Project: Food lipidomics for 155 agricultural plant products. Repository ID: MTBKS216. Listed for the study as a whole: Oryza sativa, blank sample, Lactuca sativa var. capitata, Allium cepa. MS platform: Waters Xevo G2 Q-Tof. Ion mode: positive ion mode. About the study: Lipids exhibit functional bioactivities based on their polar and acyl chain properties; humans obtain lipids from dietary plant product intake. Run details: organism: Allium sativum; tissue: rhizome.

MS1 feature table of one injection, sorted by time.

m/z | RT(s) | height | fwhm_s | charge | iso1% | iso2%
169.130 | 268 | 7.5e2 | 9 | - | - | -
188.960 | 268 | 6.6e2 | 12 | - | - | -
147.931 | 268 | 6.0e2 | 8 | - | - | -
741.546 | 268 | 4.5e2 | 8 | - | - | -
813.622 | 268 | 3.0e2 | 10 | - | - | -
167.034 | 268 | 2.8e2 | 21 | - | - | -
720.540 | 269 | 5.6e2 | 6 | - | - | -
757.548 | 269 | 5.6e2 | 7 | - | - | -
1140.760 | 270 | 4.7e2 | 5 | - | - | -
885.446 | 270 | 3.2e2 | 14 | - | - | -
391.287 | 271 | 7.8e2 | 12 | - | - | -
818.635 | 271 | 7.1e2 | 7 | 1 | 44 | -
149.924 | 271 | 6.4e2 | 4 | - | - | -
199.178 | 272 | 3.9e2 | 5 | - | - | -
712.497 | 272 | 2.6e2 | 14 | - | - | -
774.598 | 272 | 7.0e2 | 9 | - | - | -
430.377 | 272 | 5.7e2 | 5 | - | - | -
817.608 | 272 | 2.5e2 | 7 | - | - | -
717.515 | 272 | 2.4e2 | 12 | - | - | -
715.508 | 273 | 5.8e2 | 12 | - | - | -
301.214 | 273 | 4.4e2 | 8 | - | - | -
654.449 | 273 | 3.2e2 | 4 | - | - | -
749.598 | 273 | 2.6e2 | 6 | - | - | -
748.587 | 273 | 2.4e2 | 7 | - | - | -
616.518 | 274 | 7.4e2 | 7 | - | - | -
688.571 | 274 | 6.8e2 | 6 | - | - | -
706.558 | 274 | 5.2e2 | 5 | - | - | -
169.132 | 275 | 8.0e2 | 12 | - | - | -
149.931 | 275 | 5.6e2 | 11 | - | - | -
721.391 | 275 | 5.0e2 | 5 | - | - | -
171.148 | 276 | 8.6e2 | 6 | - | - | -
702.563 | 276 | 7.0e2 | 6 | - | - | -
149.024 | 276 | 5.7e2 | 10 | - | - | -
427.372 | 276 | 3.8e2 | 20 | - | - | -
190.958 | 276 | 3.5e2 | 21 | - | - | -
745.546 | 277 | 6.0e2 | 8 | - | - | -
789.635 | 278 | 4.1e2 | 5 | - | - | -
662.579 | 278 | 2.6e2 | 8 | - | - | -
781.572 | 279 | 4.2e2 | 9 | - | - | -
167.102 | 279 | 4.0e2 | 5 | - | - | -
